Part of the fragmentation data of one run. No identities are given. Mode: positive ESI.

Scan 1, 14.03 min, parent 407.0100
m/z 200.956 I 999
m/z 311.035 I 981
m/z 195.122 I 889
m/z 226.966 I 554
m/z 216.921 I 524
m/z 272.947 I 420
m/z 305.956 I 420
m/z 225.052 I 378
m/z 245.121 I 366
m/z 204.951 I 317
m/z 310.931 I 256
m/z 256.957 I 238
m/z 338.009 I 225
m/z 339.150 I 225
m/z 306.164 I 213
m/z 281.997 I 207
m/z 295.812 I 183
m/z 337.033 I 183
m/z 403.950 I 177
m/z 199.130 I 171
m/z 279.163 I 171
m/z 279.921 I 165
m/z 296.223 I 165
m/z 299.006 I 165
m/z 373.204 I 165
m/z 206.151 I 158
m/z 226.937 I 158
m/z 272.975 I 158

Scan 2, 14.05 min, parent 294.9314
m/z 225.052 I 999
m/z 226.951 I 538
m/z 203.071 I 261
m/z 293.103 I 236
m/z 293.316 I 84
m/z 214.166 I 76
m/z 221.135 I 76
m/z 205.065 I 74
m/z 206.908 I 68
m/z 215.920 I 68
m/z 226.052 I 68
m/z 223.203 I 63
m/z 234.885 I 63
m/z 261.084 I 63
m/z 236.092 I 61
m/z 199.989 I 58
m/z 276.227 I 58
m/z 290.330 I 58
m/z 292.117 I 58
m/z 293.219 I 58
m/z 201.060 I 56
m/z 226.068 I 56
m/z 262.072 I 56
m/z 264.277 I 53
m/z 225.932 I 51
m/z 244.097 I 51
m/z 215.106 I 46
m/z 277.223 I 43

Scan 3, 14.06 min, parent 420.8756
m/z 216.924 I 999
m/z 225.045 I 345
m/z 226.956 I 275
m/z 361.017 I 218
m/z 239.146 I 205
m/z 218.918 I 170
m/z 322.967 I 144
m/z 362.835 I 144
m/z 232.118 I 140
m/z 285.015 I 140
m/z 241.022 I 131
m/z 265.917 I 131
m/z 300.963 I 131
m/z 309.042 I 131
m/z 224.912 I 126
m/z 291.079 I 126
m/z 403.322 I 126
m/z 201.057 I 122
m/z 282.923 I 122
m/z 350.927 I 122
m/z 362.042 I 122
m/z 366.041 I 118
m/z 241.162 I 113
m/z 247.031 I 113
m/z 264.870 I 113
m/z 323.973 I 113
m/z 355.995 I 113
m/z 366.935 I 113

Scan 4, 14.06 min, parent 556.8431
m/z 226.951 I 999
m/z 225.051 I 684
m/z 361.024 I 491
m/z 371.227 I 465
m/z 284.960 I 449
m/z 420.894 I 267
m/z 467.804 I 256
m/z 327.019 I 217
m/z 288.920 I 209
m/z 198.960 I 182
m/z 216.919 I 166
m/z 226.977 I 148
m/z 254.979 I 137
m/z 227.957 I 132
m/z 325.047 I 130
m/z 354.897 I 127
m/z 200.949 I 124
m/z 227.006 I 124
m/z 362.930 I 124
m/z 422.997 I 122
m/z 440.852 I 116
m/z 336.798 I 106
m/z 424.909 I 106
m/z 327.205 I 103
m/z 362.917 I 98
m/z 431.978 I 98
m/z 226.050 I 95
m/z 482.882 I 95

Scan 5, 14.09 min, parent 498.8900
m/z 226.951 I 999
m/z 226.974 I 113
m/z 225.053 I 110
m/z 362.924 I 62
m/z 283.177 I 42
m/z 430.919 I 41
m/z 361.026 I 40
m/z 362.030 I 35
m/z 293.030 I 28
m/z 306.879 I 27
m/z 363.003 I 27
m/z 467.883 I 26
m/z 487.805 I 26
m/z 294.940 I 25
m/z 456.213 I 24
m/z 327.203 I 23
m/z 362.024 I 23
m/z 356.899 I 23
m/z 227.971 I 22
m/z 362.903 I 22
m/z 280.903 I 21
m/z 312.818 I 21
m/z 200.952 I 21
m/z 262.925 I 20

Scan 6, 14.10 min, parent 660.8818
m/z 226.949 I 999
m/z 225.053 I 382
m/z 322.954 I 163
m/z 220.940 I 121
m/z 361.987 I 118
m/z 361.026 I 112
m/z 573.954 I 110
m/z 288.926 I 108
m/z 495.258 I 106
m/z 293.043 I 102
m/z 456.876 I 102
m/z 352.895 I 100
m/z 558.989 I 98
m/z 306.891 I 94
m/z 491.891 I 94
m/z 265.046 I 90
m/z 294.941 I 90
m/z 430.905 I 90
m/z 312.843 I 80
m/z 396.868 I 80
m/z 479.839 I 80
m/z 344.993 I 76
m/z 300.898 I 74
m/z 457.891 I 74
m/z 227.962 I 72
m/z 286.915 I 72
m/z 289.144 I 69
m/z 327.003 I 69

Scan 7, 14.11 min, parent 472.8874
m/z 200.952 I 999
m/z 336.929 I 231
m/z 294.917 I 220
m/z 216.924 I 188
m/z 293.038 I 172
m/z 288.926 I 132
m/z 226.954 I 112
m/z 225.060 I 105
m/z 413.265 I 105
m/z 226.943 I 96
m/z 226.888 I 92
m/z 375.912 I 87
m/z 299.070 I 85
m/z 338.028 I 85
m/z 268.877 I 81
m/z 413.855 I 78
m/z 226.976 I 74
m/z 339.029 I 74
m/z 201.996 I 72
m/z 284.184 I 72
m/z 203.066 I 69
m/z 225.075 I 69
m/z 231.156 I 69
m/z 449.836 I 69
m/z 281.886 I 67
m/z 200.973 I 65
m/z 270.971 I 65
m/z 321.976 I 65

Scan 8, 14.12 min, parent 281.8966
m/z 280.096 I 999
m/z 250.174 I 413
m/z 201.044 I 310
m/z 280.118 I 287
m/z 203.068 I 161
m/z 219.060 I 161
m/z 202.040 I 153
m/z 220.058 I 111
m/z 266.287 I 111
m/z 280.134 I 111
m/z 201.144 I 107
m/z 202.164 I 107
m/z 247.241 I 107
m/z 265.201 I 107
m/z 199.042 I 103
m/z 225.052 I 92
m/z 250.215 I 92
m/z 233.112 I 88
m/z 232.066 I 84
m/z 256.077 I 84
m/z 205.025 I 80
m/z 196.004 I 77
m/z 280.152 I 77
m/z 221.113 I 73
m/z 237.044 I 73
m/z 214.929 I 69
m/z 279.944 I 57
m/z 260.088 I 54

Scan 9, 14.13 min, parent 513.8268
m/z 226.953 I 999
m/z 327.204 I 524
m/z 225.056 I 393
m/z 242.926 I 321
m/z 241.024 I 252
m/z 489.806 I 226
m/z 267.926 I 210
m/z 313.024 I 206
m/z 426.793 I 183
m/z 293.037 I 180
m/z 240.896 I 170
m/z 330.813 I 167
m/z 354.816 I 164
m/z 254.883 I 160
m/z 294.936 I 160
m/z 290.797 I 157
m/z 310.918 I 154
m/z 337.806 I 154
m/z 243.940 I 144
m/z 471.802 I 144
m/z 362.923 I 141
m/z 209.075 I 134
m/z 227.961 I 134
m/z 457.344 I 134
m/z 336.935 I 131
m/z 400.911 I 131
m/z 208.882 I 121
m/z 274.949 I 121

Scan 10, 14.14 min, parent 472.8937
m/z 200.951 I 999
m/z 225.053 I 274
m/z 294.919 I 229
m/z 226.966 I 210
m/z 226.943 I 208
m/z 336.919 I 208
m/z 381.804 I 205
m/z 226.952 I 200
m/z 267.979 I 157
m/z 198.955 I 152
m/z 270.976 I 141
m/z 268.906 I 136
m/z 301.811 I 115
m/z 361.006 I 112
m/z 379.014 I 96
m/z 236.874 I 88
m/z 208.881 I 85
m/z 338.800 I 85
m/z 415.969 I 85
m/z 294.973 I 83
m/z 355.013 I 83
m/z 383.785 I 83
m/z 414.394 I 83
m/z 201.966 I 80
m/z 265.042 I 80
m/z 288.918 I 80
m/z 334.965 I 80
m/z 471.346 I 80

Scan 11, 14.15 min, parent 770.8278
m/z 226.952 I 999
m/z 362.925 I 156
m/z 430.912 I 141
m/z 242.924 I 127
m/z 634.873 I 124
m/z 566.892 I 102
m/z 227.953 I 90
m/z 498.907 I 73
m/z 225.043 I 59
m/z 564.992 I 56
m/z 361.026 I 53
m/z 452.847 I 39
m/z 702.872 I 38
m/z 356.910 I 37
m/z 524.486 I 36
m/z 498.933 I 35
m/z 294.915 I 33
m/z 489.853 I 33
m/z 499.897 I 33
m/z 536.926 I 33
m/z 431.919 I 33
m/z 200.954 I 32
m/z 216.924 I 32
m/z 336.924 I 32
m/z 225.056 I 31
m/z 496.921 I 31
m/z 378.881 I 30
m/z 325.009 I 28

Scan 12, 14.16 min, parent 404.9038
m/z 200.951 I 999
m/z 226.954 I 276
m/z 304.951 I 257
m/z 269.956 I 205
m/z 297.102 I 190
m/z 373.799 I 166
m/z 221.188 I 138
m/z 226.969 I 138
m/z 276.899 I 134
m/z 337.142 I 134
m/z 351.248 I 134
m/z 207.139 I 126
m/z 259.111 I 126
m/z 266.947 I 126
m/z 355.028 I 126
m/z 277.136 I 122
m/z 263.921 I 118
m/z 335.211 I 118
m/z 339.150 I 118
m/z 347.994 I 118
m/z 200.858 I 115
m/z 260.997 I 115
m/z 360.326 I 115
m/z 382.826 I 115
m/z 218.890 I 111
m/z 220.928 I 111
m/z 339.031 I 111
m/z 347.954 I 111

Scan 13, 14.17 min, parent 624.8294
m/z 226.951 I 999
m/z 216.924 I 260
m/z 352.891 I 260
m/z 362.932 I 250
m/z 200.954 I 187
m/z 327.019 I 180
m/z 420.886 I 164
m/z 420.893 I 164
m/z 336.928 I 130
m/z 420.902 I 129
m/z 225.050 I 126
m/z 284.981 I 118
m/z 226.050 I 106
m/z 569.386 I 103
m/z 242.924 I 102
m/z 448.933 I 98
m/z 600.081 I 98
m/z 288.922 I 97
m/z 361.020 I 92
m/z 354.894 I 81
m/z 446.982 I 79
m/z 444.977 I 76
m/z 200.942 I 74
m/z 421.907 I 74
m/z 428.940 I 74
m/z 304.956 I 69
m/z 430.910 I 68
m/z 438.891 I 68

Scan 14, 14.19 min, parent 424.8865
m/z 245.117 I 999
m/z 239.147 I 187
m/z 203.072 I 144
m/z 220.935 I 142
m/z 288.926 I 124
m/z 246.121 I 112
m/z 239.161 I 73
m/z 247.115 I 45
m/z 245.161 I 41
m/z 220.973 I 32
m/z 328.868 I 31
m/z 226.953 I 30
m/z 423.359 I 30
m/z 226.941 I 30
m/z 198.955 I 28
m/z 355.296 I 23
m/z 298.186 I 22
m/z 365.154 I 22
m/z 289.920 I 22
m/z 301.803 I 22
m/z 356.885 I 22
m/z 222.896 I 21
m/z 287.159 I 21
m/z 298.964 I 20
m/z 376.913 I 20
m/z 382.925 I 20

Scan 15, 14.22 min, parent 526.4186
m/z 327.199 I 999
m/z 226.947 I 460
m/z 225.053 I 426
m/z 467.800 I 260
m/z 320.955 I 216
m/z 216.923 I 213
m/z 334.963 I 188
m/z 336.924 I 182
m/z 322.968 I 172
m/z 310.938 I 157
m/z 334.930 I 157
m/z 254.969 I 153
m/z 311.033 I 147
m/z 275.890 I 144
m/z 327.019 I 138
m/z 328.204 I 128
m/z 200.946 I 125
m/z 411.865 I 125
m/z 259.126 I 119
m/z 361.041 I 119
m/z 469.335 I 116
m/z 523.590 I 116
m/z 225.909 I 110
m/z 262.915 I 106
m/z 327.264 I 106
m/z 389.912 I 106
m/z 195.118 I 103
m/z 278.874 I 103

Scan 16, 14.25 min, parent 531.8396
m/z 226.952 I 999
m/z 225.051 I 479
m/z 361.030 I 479
m/z 352.903 I 320
m/z 200.957 I 227
m/z 293.041 I 192
m/z 326.896 I 192
m/z 329.216 I 184
m/z 426.794 I 181
m/z 403.083 I 160
m/z 362.918 I 157
m/z 503.860 I 144
m/z 331.926 I 133
m/z 328.060 I 130
m/z 435.369 I 127
m/z 327.022 I 122
m/z 239.151 I 114
m/z 326.956 I 111
m/z 330.798 I 100
m/z 489.821 I 97
m/z 519.996 I 97
m/z 218.919 I 95
m/z 241.072 I 92
m/z 246.019 I 92
m/z 273.947 I 89
m/z 204.924 I 87
m/z 227.008 I 87
m/z 422.004 I 87

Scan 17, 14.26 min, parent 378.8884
m/z 337.980 I 999
m/z 337.984 I 914
m/z 195.121 I 852
m/z 208.887 I 775
m/z 226.885 I 775
m/z 304.940 I 488
m/z 336.981 I 387
m/z 295.929 I 380
m/z 240.889 I 372
m/z 197.889 I 364
m/z 302.340 I 325
m/z 267.099 I 310
m/z 218.865 I 279
m/z 254.893 I 263
m/z 201.075 I 256
m/z 298.237 I 248
m/z 198.131 I 240
m/z 242.915 I 240
m/z 227.008 I 232
m/z 236.895 I 232
m/z 240.915 I 232
m/z 250.140 I 232
m/z 259.915 I 232
m/z 377.299 I 232
m/z 310.918 I 225
m/z 323.158 I 225
m/z 242.009 I 217
m/z 279.906 I 217

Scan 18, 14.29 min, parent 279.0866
m/z 201.048 I 999
m/z 219.058 I 532
m/z 220.064 I 138
m/z 202.050 I 109
m/z 194.983 I 80
m/z 218.053 I 80
m/z 221.124 I 80
m/z 203.000 I 75
m/z 265.196 I 73
m/z 205.034 I 68
m/z 250.191 I 68
m/z 246.060 I 63
m/z 260.214 I 63
m/z 196.008 I 58
m/z 198.988 I 58
m/z 223.102 I 58
m/z 233.189 I 58
m/z 233.077 I 56
m/z 250.939 I 56
m/z 277.157 I 56
m/z 204.005 I 53
m/z 227.045 I 53
m/z 199.031 I 51
m/z 222.065 I 51
m/z 254.925 I 48
m/z 217.131 I 44
m/z 227.950 I 41
m/z 264.113 I 41

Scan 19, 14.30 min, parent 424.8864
m/z 245.118 I 999
m/z 288.924 I 204
m/z 203.075 I 139
m/z 226.953 I 136
m/z 239.151 I 123
m/z 245.150 I 94
m/z 220.932 I 89
m/z 220.950 I 67
m/z 355.006 I 65
m/z 246.122 I 65
m/z 221.081 I 52
m/z 204.072 I 39
m/z 329.932 I 39
m/z 203.105 I 37
m/z 239.177 I 35
m/z 423.305 I 29
m/z 263.123 I 28
m/z 288.961 I 25
m/z 287.191 I 23
m/z 293.054 I 23
m/z 251.104 I 22
m/z 324.353 I 21
m/z 327.080 I 21
m/z 338.930 I 21
m/z 396.862 I 21
m/z 300.159 I 20

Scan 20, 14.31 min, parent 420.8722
m/z 226.950 I 999
m/z 216.923 I 809
m/z 218.922 I 508
m/z 322.961 I 475
m/z 355.002 I 339
m/z 419.237 I 227
m/z 244.954 I 206
m/z 283.011 I 173
m/z 296.948 I 173
m/z 319.279 I 149
m/z 225.034 I 136
m/z 200.953 I 132
m/z 220.928 I 132
m/z 227.052 I 132
m/z 275.892 I 132
m/z 271.172 I 128
m/z 286.868 I 128
m/z 348.854 I 128
m/z 288.907 I 124
m/z 223.113 I 120
m/z 233.833 I 120
m/z 276.996 I 120
m/z 253.946 I 116
m/z 279.836 I 116
m/z 306.960 I 116
m/z 361.850 I 116
m/z 324.971 I 111
m/z 375.286 I 111

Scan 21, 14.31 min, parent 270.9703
m/z 225.052 I 999
m/z 225.127 I 406
m/z 228.941 I 305
m/z 198.114 I 296
m/z 255.123 I 279
m/z 205.194 I 254
m/z 210.115 I 254
m/z 223.056 I 237
m/z 209.984 I 229
m/z 211.146 I 220
m/z 256.305 I 220
m/z 203.079 I 195
m/z 226.075 I 195
m/z 242.214 I 195
m/z 227.133 I 178
m/z 232.199 I 127
m/z 251.189 I 127
m/z 225.949 I 110
m/z 213.877 I 76
m/z 216.144 I 76
m/z 228.052 I 68

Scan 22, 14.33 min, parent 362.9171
m/z 226.951 I 999
m/z 225.052 I 233
m/z 226.057 I 64
m/z 262.882 I 57
m/z 216.917 I 51
m/z 218.087 I 51
m/z 243.213 I 50
m/z 323.092 I 47
m/z 213.005 I 45
m/z 227.197 I 45
m/z 256.141 I 45
m/z 301.223 I 45
m/z 323.918 I 44
m/z 227.955 I 40
m/z 249.204 I 40
m/z 338.000 I 40
m/z 194.979 I 38
m/z 275.899 I 38
m/z 295.057 I 38
m/z 253.868 I 37
m/z 297.967 I 37
m/z 246.115 I 35
m/z 232.115 I 34
m/z 281.889 I 34
m/z 295.088 I 34
m/z 333.993 I 34
m/z 286.850 I 32
m/z 304.968 I 32

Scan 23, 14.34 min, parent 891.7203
m/z 226.951 I 999
m/z 590.519 I 195
m/z 589.514 I 140
m/z 621.471 I 126
m/z 430.911 I 115
m/z 227.955 I 110
m/z 591.521 I 106
m/z 612.516 I 105
m/z 590.542 I 100
m/z 888.793 I 93
m/z 611.504 I 92
m/z 599.499 I 91
m/z 432.931 I 72
m/z 362.924 I 64
m/z 670.944 I 59
m/z 294.920 I 58
m/z 387.991 I 55
m/z 601.500 I 55
m/z 226.985 I 53
m/z 273.233 I 51
m/z 446.994 I 50
m/z 634.881 I 50
m/z 641.836 I 50
m/z 889.709 I 50
m/z 226.973 I 49
m/z 420.905 I 49
m/z 361.026 I 45
m/z 267.925 I 43

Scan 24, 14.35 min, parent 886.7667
m/z 589.516 I 999
m/z 226.949 I 642
m/z 599.503 I 498
m/z 590.528 I 408
m/z 263.236 I 328
m/z 600.518 I 158
m/z 430.910 I 141
m/z 600.508 I 137
m/z 599.538 I 126
m/z 327.292 I 108
m/z 264.249 I 103
m/z 869.762 I 98
m/z 600.526 I 85
m/z 242.923 I 84
m/z 362.932 I 76
m/z 566.887 I 67
m/z 638.787 I 66
m/z 288.916 I 64
m/z 589.604 I 64
m/z 200.950 I 63
m/z 198.959 I 62
m/z 225.053 I 60
m/z 256.968 I 57
m/z 245.223 I 56
m/z 337.267 I 54
m/z 498.918 I 54
m/z 417.973 I 53
m/z 216.924 I 51

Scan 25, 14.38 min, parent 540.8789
m/z 336.924 I 999
m/z 200.950 I 790
m/z 226.951 I 542
m/z 225.050 I 303
m/z 404.910 I 207
m/z 336.909 I 162
m/z 267.100 I 158
m/z 327.200 I 154
m/z 268.940 I 147
m/z 200.964 I 145
m/z 198.952 I 139
m/z 335.088 I 117
m/z 337.943 I 117
m/z 362.904 I 117
m/z 226.936 I 115
m/z 402.908 I 113
m/z 476.905 I 113
m/z 485.817 I 113
m/z 523.422 I 113
m/z 318.814 I 109
m/z 328.211 I 107
m/z 216.921 I 105
m/z 243.942 I 96
m/z 199.954 I 90
m/z 197.025 I 79
m/z 310.918 I 75
m/z 334.801 I 75
m/z 361.344 I 75

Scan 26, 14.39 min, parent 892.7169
m/z 226.952 I 999
m/z 362.926 I 184
m/z 611.502 I 133
m/z 294.938 I 129
m/z 430.914 I 119
m/z 242.925 I 96
m/z 599.506 I 93
m/z 420.889 I 86
m/z 414.999 I 79
m/z 450.999 I 73
m/z 568.819 I 72
m/z 330.906 I 69
m/z 589.499 I 66
m/z 612.514 I 64
m/z 432.912 I 62
m/z 622.496 I 61
m/z 498.878 I 60
m/z 232.900 I 58
m/z 294.973 I 58
m/z 227.958 I 57
m/z 621.497 I 55
m/z 644.909 I 53
m/z 226.988 I 51
m/z 304.944 I 51
m/z 844.927 I 51
m/z 338.851 I 47
m/z 476.893 I 47
m/z 687.791 I 47

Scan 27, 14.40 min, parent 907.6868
m/z 226.950 I 999
m/z 362.929 I 431
m/z 430.918 I 260
m/z 430.902 I 140
m/z 770.847 I 133
m/z 361.015 I 103
m/z 402.918 I 98
m/z 378.903 I 96
m/z 634.879 I 96
m/z 404.910 I 94
m/z 284.958 I 91
m/z 294.920 I 89
m/z 420.933 I 88
m/z 479.241 I 86
m/z 498.888 I 86
m/z 433.968 I 83
m/z 564.989 I 79
m/z 200.953 I 77
m/z 225.055 I 77
m/z 569.393 I 76
m/z 228.966 I 74
m/z 288.914 I 72
m/z 413.905 I 71
m/z 425.895 I 71
m/z 436.866 I 71
m/z 498.927 I 69
m/z 566.881 I 69
m/z 280.885 I 64

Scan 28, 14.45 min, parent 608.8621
m/z 200.951 I 999
m/z 226.951 I 970
m/z 336.929 I 790
m/z 404.915 I 710
m/z 225.052 I 533
m/z 472.901 I 308
m/z 216.927 I 228
m/z 232.903 I 206
m/z 232.909 I 187
m/z 408.919 I 187
m/z 519.087 I 155
m/z 200.984 I 153
m/z 232.899 I 153
m/z 420.895 I 139
m/z 226.063 I 134
m/z 355.065 I 134
m/z 226.984 I 126
m/z 362.928 I 126
m/z 336.903 I 123
m/z 404.998 I 123
m/z 361.035 I 118
m/z 310.308 I 110
m/z 326.943 I 110
m/z 361.013 I 110
m/z 538.111 I 104
m/z 228.043 I 102
m/z 329.049 I 99
m/z 457.873 I 99

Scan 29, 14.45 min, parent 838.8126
m/z 226.951 I 999
m/z 702.873 I 141
m/z 566.889 I 127
m/z 430.906 I 102
m/z 362.931 I 84
m/z 226.982 I 78
m/z 361.023 I 74
m/z 200.954 I 67
m/z 242.927 I 61
m/z 770.844 I 58
m/z 430.926 I 50
m/z 352.901 I 46
m/z 703.944 I 46
m/z 225.059 I 45
m/z 274.946 I 43
m/z 564.505 I 42
m/z 288.916 I 39
m/z 836.287 I 39
m/z 294.939 I 38
m/z 634.878 I 38
m/z 652.212 I 38
m/z 362.913 I 37
m/z 333.012 I 35
m/z 700.976 I 35
m/z 836.763 I 35
m/z 702.821 I 34
m/z 329.229 I 33
m/z 221.081 I 32

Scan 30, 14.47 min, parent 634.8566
m/z 226.950 I 999
m/z 362.928 I 655
m/z 430.915 I 519
m/z 225.051 I 367
m/z 227.957 I 160
m/z 294.939 I 149
m/z 361.033 I 138
m/z 430.935 I 99
m/z 294.921 I 90
m/z 226.977 I 88
m/z 420.887 I 88
m/z 216.930 I 81
m/z 397.872 I 67
m/z 498.884 I 65
m/z 413.270 I 62
m/z 268.943 I 57
m/z 216.918 I 56
m/z 232.977 I 55
m/z 267.094 I 55
m/z 453.926 I 55
m/z 498.903 I 55
m/z 293.074 I 54
m/z 362.964 I 54
m/z 430.953 I 53
m/z 206.984 I 52
m/z 362.899 I 52
m/z 294.951 I 51
m/z 455.309 I 51
